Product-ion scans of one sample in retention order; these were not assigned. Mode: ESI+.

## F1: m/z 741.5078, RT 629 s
741.508 (1000)
738.566 (19)
685.432 (17)
204.181 (14)
686.403 (14)
442.359 (13)
205.007 (13)
120.952 (12)
142.935 (11)
323.286 (11)

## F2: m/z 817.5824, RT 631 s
817.585 (1000)
815.038 (521)
327.227 (244)
815.595 (220)
749.256 (168)
547.292 (158)
685.445 (156)
607.387 (148)
686.797 (140)
783.544 (140)

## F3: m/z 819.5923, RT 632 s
819.599 (1000)
817.582 (812)
707.473 (288)
705.437 (198)
685.423 (182)
595.344 (172)
816.569 (138)
198.967 (135)
260.009 (133)
226.953 (124)

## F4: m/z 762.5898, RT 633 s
762.590 (1000)
606.476 (295)
336.213 (263)
607.483 (247)
494.349 (190)
290.146 (182)
101.071 (167)
538.332 (164)
167.069 (153)
531.393 (148)

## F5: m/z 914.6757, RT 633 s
914.662 (1000)
272.969 (193)
242.854 (179)
912.653 (175)
475.346 (155)
609.012 (155)
619.502 (153)
141.050 (151)
912.994 (141)
402.969 (135)

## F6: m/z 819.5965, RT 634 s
819.598 (1000)
817.581 (395)
708.480 (81)
707.493 (63)
383.257 (61)
761.539 (61)
675.429 (58)
250.080 (55)
305.199 (52)
727.954 (52)

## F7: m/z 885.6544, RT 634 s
885.646 (1000)
659.273 (124)
778.204 (110)
127.116 (108)
367.039 (101)
473.243 (99)
352.031 (93)
343.036 (90)
475.042 (90)
479.275 (85)

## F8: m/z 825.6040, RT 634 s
477.316 (1000)
478.318 (280)
207.051 (177)
821.602 (173)
233.082 (169)
165.061 (157)
626.586 (157)
125.083 (131)
148.934 (126)
472.114 (120)

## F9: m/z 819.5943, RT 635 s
819.604 (1000)
817.581 (337)
707.474 (284)
685.437 (143)
705.451 (135)
708.462 (123)
391.272 (85)
447.286 (80)
709.483 (76)
158.969 (68)

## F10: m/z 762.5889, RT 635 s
762.589 (1000)
650.461 (517)
606.473 (393)
336.221 (386)
448.336 (250)
494.347 (235)
531.174 (227)
380.201 (204)
608.468 (202)
495.346 (198)

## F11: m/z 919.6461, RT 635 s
919.647 (1000)
265.113 (258)
915.672 (247)
917.644 (220)
916.200 (193)
117.090 (191)
916.687 (189)
201.025 (183)
747.513 (183)
432.260 (173)

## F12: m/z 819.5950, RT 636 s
819.589 (1000)
817.568 (181)
686.452 (80)
705.454 (74)
707.471 (72)
817.488 (70)
306.959 (64)
633.387 (60)
379.016 (59)
101.066 (58)

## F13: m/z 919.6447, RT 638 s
919.645 (1000)
917.660 (263)
917.626 (232)
442.242 (193)
159.078 (187)
213.004 (179)
283.118 (161)
916.857 (158)
117.959 (156)
293.157 (152)

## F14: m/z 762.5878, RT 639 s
762.591 (1000)
606.468 (211)
650.457 (192)
606.493 (171)
494.347 (149)
408.182 (137)
494.385 (98)
651.464 (89)
163.109 (86)
274.882 (79)

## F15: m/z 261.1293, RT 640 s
261.126 (1000)
220.871 (119)
228.897 (118)
115.961 (113)
201.131 (103)
202.865 (76)
248.142 (69)
159.115 (64)
180.001 (42)

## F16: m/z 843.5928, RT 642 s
843.595 (1000)
313.099 (167)
301.217 (128)
577.120 (124)
481.050 (119)
555.228 (119)
841.157 (119)
658.941 (117)
679.278 (116)
746.954 (116)

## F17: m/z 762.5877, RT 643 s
762.590 (1000)
650.471 (263)
494.349 (114)
538.347 (108)
651.461 (86)
382.227 (81)
418.267 (75)
464.268 (68)
606.477 (63)
240.153 (59)

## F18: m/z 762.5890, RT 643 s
762.588 (1000)
650.463 (235)
306.134 (106)
538.336 (90)
606.477 (73)
400.252 (69)
382.226 (64)
492.336 (63)
651.461 (63)
494.350 (62)

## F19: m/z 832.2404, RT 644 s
355.066 (1000)
299.060 (394)
221.083 (387)
149.044 (342)
239.096 (325)
281.049 (281)
356.073 (186)
503.109 (169)
415.039 (159)
720.474 (146)

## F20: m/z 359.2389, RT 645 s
359.240 (1000)
275.957 (166)
199.991 (165)
321.143 (151)
240.113 (132)
239.053 (131)
179.106 (102)
301.137 (98)
290.090 (78)

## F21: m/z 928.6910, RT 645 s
928.688 (1000)
926.672 (142)
186.994 (110)
925.474 (91)
924.640 (84)
242.042 (81)
294.930 (80)
306.892 (79)
415.930 (79)
762.943 (78)

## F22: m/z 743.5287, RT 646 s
743.530 (1000)
705.842 (250)
741.993 (233)
740.123 (187)
741.505 (176)
741.556 (162)
607.453 (155)
175.037 (151)
188.068 (151)
317.084 (151)

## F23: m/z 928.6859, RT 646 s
928.676 (1000)
845.078 (174)
362.160 (168)
446.129 (140)
610.239 (133)
868.643 (126)
193.081 (117)
926.671 (117)
354.075 (112)
332.144 (109)

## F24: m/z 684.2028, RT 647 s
359.030 (1000)
341.017 (775)
355.067 (561)
239.092 (453)
285.005 (391)
342.018 (352)
430.087 (338)
429.092 (325)
207.030 (301)
225.042 (290)

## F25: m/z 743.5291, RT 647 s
741.500 (1000)
741.542 (636)
604.164 (621)
306.880 (614)
333.137 (614)
158.958 (560)
259.173 (538)
226.947 (530)
619.543 (530)
740.089 (530)

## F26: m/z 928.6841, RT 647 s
928.681 (1000)
363.156 (100)
658.965 (94)
379.165 (88)
161.019 (73)
926.580 (73)
362.149 (68)
431.094 (65)
818.567 (65)
158.986 (63)

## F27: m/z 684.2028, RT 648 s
359.030 (1000)
341.018 (942)
239.094 (822)
355.067 (817)
429.085 (779)
221.085 (700)
356.066 (652)
225.042 (571)
299.058 (552)
430.090 (541)

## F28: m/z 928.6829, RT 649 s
928.681 (1000)
362.169 (140)
360.146 (125)
380.171 (117)
926.701 (91)
200.950 (87)
926.664 (79)
323.191 (78)
754.513 (75)
115.050 (67)

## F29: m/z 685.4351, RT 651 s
685.435 (1000)
429.087 (236)
299.064 (223)
341.022 (197)
656.972 (166)
359.028 (157)
683.464 (152)
132.986 (148)
475.003 (142)
340.975 (137)

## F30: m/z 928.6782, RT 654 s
928.686 (1000)
926.650 (378)
286.899 (175)
869.673 (151)
452.904 (145)
416.061 (142)
486.972 (136)
307.128 (128)
616.962 (127)
793.035 (121)

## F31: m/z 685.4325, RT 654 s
685.435 (1000)
505.404 (318)
682.275 (213)
358.985 (203)
561.351 (199)
637.328 (180)
223.070 (178)
415.048 (166)
438.285 (164)
306.995 (152)

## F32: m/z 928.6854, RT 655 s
928.687 (1000)
926.672 (302)
349.126 (147)
362.152 (137)
845.960 (128)
723.077 (123)
158.955 (120)
341.112 (120)
925.318 (120)
234.969 (118)

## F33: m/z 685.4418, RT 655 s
685.433 (1000)
226.988 (236)
611.904 (232)
217.101 (222)
226.954 (205)
324.976 (203)
365.854 (197)
254.983 (184)
387.181 (168)
682.572 (159)

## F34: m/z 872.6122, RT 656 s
872.618 (1000)
226.951 (314)
174.161 (288)
283.946 (288)
870.709 (262)
359.243 (227)
567.145 (223)
869.645 (223)
623.028 (217)
247.167 (214)

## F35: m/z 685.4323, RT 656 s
685.436 (1000)
453.205 (195)
107.086 (189)
619.123 (180)
683.302 (176)
343.012 (165)
565.202 (161)
363.922 (159)
129.995 (153)
367.143 (142)

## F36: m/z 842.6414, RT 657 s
840.639 (1000)
226.954 (266)
169.050 (195)
254.996 (188)
351.202 (162)
559.553 (147)
537.069 (138)
728.426 (134)
729.496 (134)
325.229 (132)

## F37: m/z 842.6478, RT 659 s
842.644 (1000)
840.635 (243)
823.249 (87)
730.501 (60)
390.128 (53)
728.520 (49)
451.271 (46)
226.945 (44)
477.329 (43)
186.015 (42)

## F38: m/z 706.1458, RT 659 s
706.150 (1000)
214.161 (186)
686.156 (181)
226.960 (174)
364.938 (157)
525.845 (149)
663.465 (146)
438.291 (132)
366.903 (115)
536.965 (110)

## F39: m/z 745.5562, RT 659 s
745.560 (1000)
633.435 (186)
521.318 (101)
743.528 (73)
226.946 (62)
219.058 (61)
710.561 (58)
344.978 (57)
634.434 (55)
635.439 (55)

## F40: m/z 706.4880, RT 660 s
706.482 (1000)
703.505 (245)
607.387 (211)
496.324 (168)
689.999 (168)
663.462 (148)
505.093 (144)
704.975 (136)
411.782 (134)
194.982 (129)

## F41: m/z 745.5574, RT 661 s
745.561 (1000)
633.431 (288)
634.437 (122)
521.309 (83)
635.459 (53)
409.187 (46)
743.564 (36)
743.528 (35)
522.320 (20)
523.339 (20)

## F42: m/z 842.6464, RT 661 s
842.649 (1000)
840.631 (97)
600.378 (61)
347.183 (46)
368.909 (40)
618.414 (39)
797.035 (39)
756.647 (39)
601.028 (38)
158.966 (37)

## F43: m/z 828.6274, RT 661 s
828.639 (1000)
391.282 (598)
392.282 (181)
222.140 (153)
194.138 (145)
451.200 (129)
612.964 (128)
236.169 (120)
575.414 (104)
350.187 (101)

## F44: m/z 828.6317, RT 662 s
828.636 (1000)
391.285 (692)
378.273 (199)
575.438 (134)
392.285 (113)
576.434 (109)
463.309 (78)
226.950 (75)
179.109 (74)
225.039 (64)

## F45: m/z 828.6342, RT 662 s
828.630 (1000)
391.283 (513)
207.134 (115)
392.289 (90)
267.157 (87)
575.427 (76)
222.164 (75)
135.116 (74)
577.453 (72)
153.045 (65)

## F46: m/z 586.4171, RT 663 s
586.422 (1000)
158.959 (259)
583.375 (239)
381.082 (237)
504.968 (237)
522.488 (231)
516.038 (228)
545.016 (211)
139.990 (203)
354.981 (200)

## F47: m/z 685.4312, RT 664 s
685.435 (1000)
682.284 (220)
602.964 (182)
300.142 (170)
549.018 (162)
589.466 (160)
452.287 (158)
299.052 (152)
137.069 (151)
676.243 (151)

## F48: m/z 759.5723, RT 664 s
759.565 (1000)
757.566 (703)
757.022 (479)
692.998 (414)
173.076 (401)
193.126 (392)
501.014 (379)
584.989 (354)
699.544 (349)
216.938 (345)

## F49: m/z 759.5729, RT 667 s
306.120 (1000)
174.975 (977)
757.526 (954)
538.363 (942)
257.043 (885)
448.299 (874)
474.346 (874)
249.187 (839)
270.950 (839)
699.541 (816)

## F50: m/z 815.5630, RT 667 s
747.575 (1000)
748.575 (286)
635.443 (205)
746.561 (129)
777.014 (96)
381.245 (95)
634.445 (84)
591.315 (81)
500.254 (80)
170.032 (79)

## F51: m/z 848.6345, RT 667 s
846.640 (1000)
845.615 (193)
787.601 (183)
369.234 (181)
125.064 (180)
311.928 (173)
559.404 (169)
842.676 (164)
133.093 (152)
769.583 (150)

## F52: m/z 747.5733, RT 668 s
747.573 (1000)
635.449 (182)
745.563 (99)
636.464 (47)
523.327 (38)
633.441 (26)
524.336 (22)
634.432 (18)
521.317 (16)
393.183 (15)

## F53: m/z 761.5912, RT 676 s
761.585 (1000)
759.580 (212)
478.992 (163)
759.176 (163)
277.181 (162)
759.528 (155)
590.406 (151)
262.189 (149)
367.910 (138)
456.057 (130)

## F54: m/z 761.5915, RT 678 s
761.590 (1000)
119.960 (315)
702.583 (260)
261.183 (252)
759.589 (196)
307.209 (194)
145.096 (182)
514.949 (174)
107.964 (166)
649.470 (166)

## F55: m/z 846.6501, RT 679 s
846.648 (1000)
734.524 (220)
735.528 (99)
761.085 (89)
843.544 (87)
149.044 (79)
844.156 (76)
182.188 (66)
588.473 (63)
618.393 (63)

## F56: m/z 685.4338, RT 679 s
685.437 (1000)
415.770 (206)
469.196 (182)
603.957 (182)
508.973 (157)
482.182 (150)
639.442 (150)
239.052 (144)
683.497 (140)
573.056 (133)

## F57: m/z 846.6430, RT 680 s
846.644 (1000)
734.521 (127)
605.453 (78)
735.523 (75)
208.110 (74)
202.921 (65)
604.447 (63)
439.115 (57)
132.983 (56)
651.465 (56)

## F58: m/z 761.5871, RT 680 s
761.583 (1000)
305.170 (245)
279.194 (205)
759.575 (191)
459.053 (140)
385.159 (133)
589.423 (129)
289.182 (125)
701.587 (122)
387.175 (116)

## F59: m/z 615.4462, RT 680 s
615.443 (1000)
612.408 (185)
487.232 (166)
570.028 (153)
378.974 (143)
483.012 (141)
186.992 (134)
551.338 (132)
613.457 (130)
336.318 (129)

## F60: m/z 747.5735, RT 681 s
747.581 (1000)
635.442 (326)
745.523 (277)
745.163 (267)
744.473 (244)
186.996 (228)
672.108 (226)
521.312 (222)
744.857 (206)
728.827 (194)

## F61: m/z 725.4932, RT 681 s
725.497 (1000)
685.447 (584)
686.445 (427)
723.497 (323)
300.964 (264)
687.466 (227)
454.973 (221)
371.138 (208)
470.210 (208)
558.944 (189)

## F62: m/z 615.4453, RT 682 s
615.449 (1000)
203.051 (170)
613.450 (168)
613.340 (166)
205.039 (162)
288.097 (151)
331.971 (151)
356.060 (149)
479.010 (149)
596.977 (149)

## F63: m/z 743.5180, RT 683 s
743.525 (1000)
725.498 (190)
132.971 (147)
468.995 (147)
740.084 (144)
741.661 (138)
277.047 (122)
740.145 (115)
229.044 (104)
438.991 (99)

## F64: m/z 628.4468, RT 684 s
628.454 (1000)
172.979 (224)
586.988 (167)
515.952 (155)
235.014 (148)
625.337 (127)
356.061 (125)
373.094 (123)
590.049 (123)
587.048 (121)

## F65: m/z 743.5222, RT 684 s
743.524 (1000)
699.449 (177)
536.973 (149)
540.085 (130)
523.373 (125)
272.985 (121)
175.034 (103)
641.425 (99)
729.820 (96)
459.244 (85)

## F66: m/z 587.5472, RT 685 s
587.554 (1000)
501.283 (108)
315.090 (94)
175.024 (93)
176.066 (84)
315.189 (81)
167.024 (79)
115.960 (73)
280.179 (71)
520.960 (71)

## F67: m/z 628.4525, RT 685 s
628.457 (1000)
158.964 (254)
625.285 (205)
185.116 (166)
358.915 (166)
107.965 (159)
604.947 (157)
233.036 (136)
218.997 (128)
297.051 (118)

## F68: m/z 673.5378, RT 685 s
673.543 (1000)
545.103 (177)
670.663 (166)
158.970 (156)
413.030 (149)
163.127 (140)
226.950 (140)
671.129 (138)
541.010 (133)
602.457 (130)

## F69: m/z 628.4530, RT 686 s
148.051 (1000)
459.273 (857)
100.039 (815)
522.972 (656)
228.948 (647)
158.961 (597)
561.300 (597)
356.906 (580)
626.350 (580)
475.380 (563)

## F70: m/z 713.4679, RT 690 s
713.470 (1000)
298.982 (161)
279.032 (138)
697.022 (132)
710.394 (131)
182.020 (125)
608.755 (115)
303.263 (98)
251.010 (95)
711.446 (93)

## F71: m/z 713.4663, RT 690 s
713.464 (1000)
226.950 (244)
582.386 (205)
295.138 (176)
197.975 (156)
158.967 (154)
193.993 (147)
222.988 (147)
711.425 (140)
396.120 (126)

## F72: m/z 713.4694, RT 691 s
287.944 (1000)
505.122 (1000)
132.992 (931)
440.207 (862)
510.026 (851)
508.970 (842)
173.147 (822)
559.408 (822)
276.174 (802)
643.064 (763)

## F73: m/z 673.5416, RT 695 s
673.542 (1000)
525.129 (238)
546.373 (224)
561.412 (209)
562.414 (203)
451.303 (191)
359.105 (185)
387.279 (181)
561.378 (173)
563.429 (165)

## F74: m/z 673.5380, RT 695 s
673.535 (1000)
561.407 (300)
325.334 (175)
157.121 (172)
217.105 (165)
671.425 (148)
401.034 (147)
444.988 (145)
562.409 (145)
594.026 (140)

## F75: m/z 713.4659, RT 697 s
713.470 (1000)
172.987 (130)
268.998 (121)
584.436 (101)
711.421 (96)
710.146 (94)
692.474 (91)
642.370 (88)
421.173 (78)
269.052 (77)

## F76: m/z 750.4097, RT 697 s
709.382 (1000)
711.386 (577)
710.390 (274)
712.369 (178)
718.748 (78)
123.120 (76)
326.981 (73)
186.005 (71)
175.017 (67)
710.269 (65)

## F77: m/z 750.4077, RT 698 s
709.383 (1000)
710.391 (557)
711.383 (426)
712.384 (217)
713.464 (69)
693.339 (54)
647.426 (38)
695.356 (35)
709.294 (32)
712.338 (32)

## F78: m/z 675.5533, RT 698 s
675.551 (1000)
673.534 (294)
561.419 (172)
161.012 (162)
174.989 (159)
372.239 (155)
562.411 (146)
260.944 (143)
115.965 (140)
443.075 (137)

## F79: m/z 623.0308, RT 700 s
623.034 (1000)
540.003 (990)
558.018 (454)
475.996 (441)
477.983 (338)
125.991 (281)
415.971 (266)
291.942 (206)
331.965 (184)
288.933 (165)

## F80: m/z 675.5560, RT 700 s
675.558 (1000)
563.435 (321)
673.547 (310)
226.950 (212)
400.997 (171)
408.255 (165)
266.180 (152)
172.030 (143)
561.388 (143)
158.959 (141)

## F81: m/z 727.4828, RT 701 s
727.492 (1000)
724.834 (708)
725.512 (688)
226.950 (492)
725.176 (485)
172.041 (431)
685.435 (404)
300.012 (381)
687.443 (350)
396.262 (342)

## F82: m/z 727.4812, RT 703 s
727.477 (1000)
725.510 (332)
725.851 (259)
685.432 (203)
686.431 (197)
723.991 (151)
725.187 (138)
117.959 (134)
405.142 (130)
186.989 (123)

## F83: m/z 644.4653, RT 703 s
644.468 (1000)
511.146 (316)
578.984 (223)
107.967 (197)
284.994 (195)
147.994 (187)
362.303 (168)
441.231 (156)
418.991 (154)
505.371 (152)

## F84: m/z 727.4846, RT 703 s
727.477 (1000)
685.437 (423)
725.181 (294)
687.046 (155)
724.757 (150)
126.969 (146)
686.431 (132)
434.113 (131)
725.500 (127)
725.401 (112)

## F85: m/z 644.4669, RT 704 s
644.463 (1000)
233.036 (95)
505.351 (95)
375.325 (94)
336.327 (93)
441.275 (89)
511.107 (88)
623.996 (88)
559.965 (87)
511.162 (85)

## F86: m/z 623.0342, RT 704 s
623.031 (1000)
540.010 (742)
477.990 (526)
475.993 (305)
541.006 (275)
393.974 (220)
133.976 (204)
558.010 (173)
269.906 (157)
351.961 (157)

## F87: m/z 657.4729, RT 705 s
657.480 (1000)
173.087 (281)
516.882 (242)
451.905 (209)
358.982 (203)
175.027 (190)
220.940 (181)
306.993 (177)
192.180 (175)
203.061 (173)

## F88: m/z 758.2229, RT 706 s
359.026 (1000)
299.063 (995)
281.051 (865)
239.092 (743)
429.083 (660)
415.037 (637)
341.020 (629)
355.066 (624)
504.110 (607)
147.062 (560)

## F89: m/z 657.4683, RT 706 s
657.469 (1000)
332.238 (105)
457.019 (100)
596.032 (86)
386.982 (82)
332.964 (80)
594.009 (79)
644.786 (76)
520.997 (73)
319.039 (71)

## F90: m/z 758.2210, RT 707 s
299.061 (1000)
281.049 (901)
415.038 (832)
355.070 (814)
149.044 (519)
429.086 (451)
239.097 (436)
359.022 (399)
225.035 (366)
341.013 (366)

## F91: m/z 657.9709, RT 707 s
149.100 (1000)
495.836 (640)
516.336 (612)
313.209 (583)
317.048 (583)
656.414 (583)
516.847 (568)
318.987 (525)
321.003 (511)
343.301 (511)

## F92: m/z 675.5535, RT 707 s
323.163 (1000)
673.456 (938)
299.249 (895)
140.061 (825)
132.986 (667)
386.961 (658)
488.006 (658)
187.031 (596)
673.490 (553)
452.308 (544)

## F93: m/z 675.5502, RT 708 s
675.550 (1000)
563.427 (221)
226.049 (171)
375.015 (134)
539.037 (103)
269.030 (99)
473.182 (86)
226.950 (85)
637.007 (82)
673.529 (81)

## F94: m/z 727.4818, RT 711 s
727.483 (1000)
685.446 (97)
725.515 (88)
724.823 (66)
725.179 (36)
686.433 (34)
642.367 (32)
725.469 (32)
301.115 (31)
725.836 (31)

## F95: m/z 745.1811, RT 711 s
745.178 (1000)
385.227 (141)
509.282 (122)
438.293 (119)
267.093 (115)
725.503 (105)
380.243 (103)
502.058 (103)
402.943 (99)
743.628 (99)

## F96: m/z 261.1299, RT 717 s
261.130 (1000)
220.182 (151)
117.966 (144)
146.076 (143)
155.077 (143)
197.106 (136)
134.093 (119)
220.869 (82)
160.092 (76)
204.100 (74)

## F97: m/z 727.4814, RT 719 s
727.478 (1000)
725.482 (28)
725.168 (25)
686.443 (15)
685.432 (13)
725.817 (11)
641.382 (11)
251.944 (10)
173.053 (9)
297.003 (9)

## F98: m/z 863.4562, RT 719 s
727.481 (1000)
728.480 (943)
115.963 (184)
730.498 (181)
860.620 (159)
559.513 (153)
729.486 (135)
203.068 (126)
860.576 (118)
797.374 (116)

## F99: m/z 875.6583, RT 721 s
875.647 (1000)
873.071 (359)
175.103 (139)
873.635 (135)
111.079 (132)
872.149 (131)
173.084 (126)
699.496 (113)
619.976 (105)
200.949 (101)

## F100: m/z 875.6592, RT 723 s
875.664 (1000)
873.639 (349)
173.073 (293)
835.489 (166)
764.547 (152)
782.731 (148)
226.940 (146)
185.890 (143)
374.214 (138)
333.998 (132)

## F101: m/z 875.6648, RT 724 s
173.070 (1000)
498.121 (973)
319.029 (822)
872.151 (795)
505.044 (759)
827.133 (759)
265.113 (732)
257.138 (714)
735.383 (688)
810.315 (661)

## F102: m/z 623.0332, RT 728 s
623.034 (1000)
540.005 (633)
477.989 (238)
413.982 (200)
393.975 (185)
558.017 (167)
475.995 (157)
455.988 (134)
541.012 (130)
395.965 (84)

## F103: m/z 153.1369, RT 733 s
153.136 (1000)
125.107 (175)
109.074 (68)
151.126 (66)
135.095 (55)
137.092 (47)
110.066 (46)
123.090 (46)
121.071 (45)
111.068 (43)

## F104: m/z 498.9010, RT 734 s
226.948 (1000)
158.962 (875)
226.917 (196)
111.036 (162)
160.971 (162)
314.997 (157)
263.874 (155)
372.799 (153)
184.890 (145)
296.975 (125)

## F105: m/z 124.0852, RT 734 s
124.085 (1000)
122.094 (447)
107.058 (166)
106.055 (93)

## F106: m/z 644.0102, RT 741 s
644.004 (1000)
158.961 (172)
434.678 (161)
184.067 (157)
420.752 (157)
491.904 (148)
641.309 (146)
482.798 (144)
252.859 (129)
573.517 (126)

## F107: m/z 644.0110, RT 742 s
644.012 (1000)
99.972 (146)
544.631 (118)
242.832 (114)
242.889 (110)
201.016 (104)
232.078 (99)
319.810 (96)
396.754 (89)
631.576 (89)

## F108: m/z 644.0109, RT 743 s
644.014 (1000)
244.820 (154)
115.085 (142)
350.197 (138)
322.847 (126)
116.969 (114)
339.832 (114)
451.755 (114)
232.890 (112)
389.991 (112)

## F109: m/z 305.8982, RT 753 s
190.871 (1000)
172.862 (694)
208.882 (513)
200.869 (383)
221.914 (251)
198.861 (188)
246.834 (186)
202.110 (179)
112.987 (156)
201.863 (154)

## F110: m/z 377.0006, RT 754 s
115.957 (1000)
133.970 (405)
277.964 (271)
230.890 (243)
331.955 (238)
296.839 (229)
185.955 (196)
337.263 (194)
239.071 (183)
229.917 (180)

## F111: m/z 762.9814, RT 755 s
721.949 (1000)
677.961 (694)
602.026 (688)
695.972 (401)
540.007 (323)
739.966 (308)
722.954 (182)
719.947 (130)
678.967 (128)
214.915 (124)

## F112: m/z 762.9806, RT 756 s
721.954 (1000)
677.964 (682)
695.973 (576)
602.036 (362)
739.968 (290)
722.949 (171)
740.945 (150)
678.976 (125)
675.974 (107)
540.009 (104)

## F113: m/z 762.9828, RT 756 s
677.960 (1000)
721.956 (951)
602.023 (716)
695.977 (607)
739.956 (362)
678.965 (337)
722.978 (172)
696.980 (151)
539.996 (150)
302.816 (135)

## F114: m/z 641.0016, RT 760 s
613.185 (1000)
602.012 (892)
503.733 (772)
622.032 (611)
601.298 (521)
288.904 (473)
394.810 (473)
506.867 (473)
309.918 (443)
450.767 (443)

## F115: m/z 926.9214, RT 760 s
246.859 (1000)
282.880 (421)
202.867 (212)
622.007 (212)
677.955 (206)
264.872 (184)
309.205 (184)
839.145 (181)
230.887 (172)
260.884 (170)

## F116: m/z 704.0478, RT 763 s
644.006 (1000)
246.864 (227)
645.026 (219)
513.661 (196)
376.814 (190)
247.855 (188)
373.790 (173)
575.777 (173)
149.941 (167)
601.693 (165)

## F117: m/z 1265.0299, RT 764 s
644.012 (1000)
645.014 (254)
622.034 (238)
705.988 (109)
644.093 (81)
637.857 (64)
502.703 (62)
856.029 (58)
290.932 (55)
511.749 (53)

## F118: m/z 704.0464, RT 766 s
644.011 (1000)
440.083 (124)
602.009 (121)
526.686 (102)
622.000 (76)
472.761 (75)
686.051 (75)
558.017 (72)
228.949 (70)
643.919 (68)

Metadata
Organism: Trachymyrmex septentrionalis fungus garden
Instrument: maXis
Material: fungus garden
Method: C18 UHPLC, maXis Q-TOF ESI
Extract: DCM:MeOH 2:1
Title: 20180213 NSF FGA metadata MassIVE
Tags: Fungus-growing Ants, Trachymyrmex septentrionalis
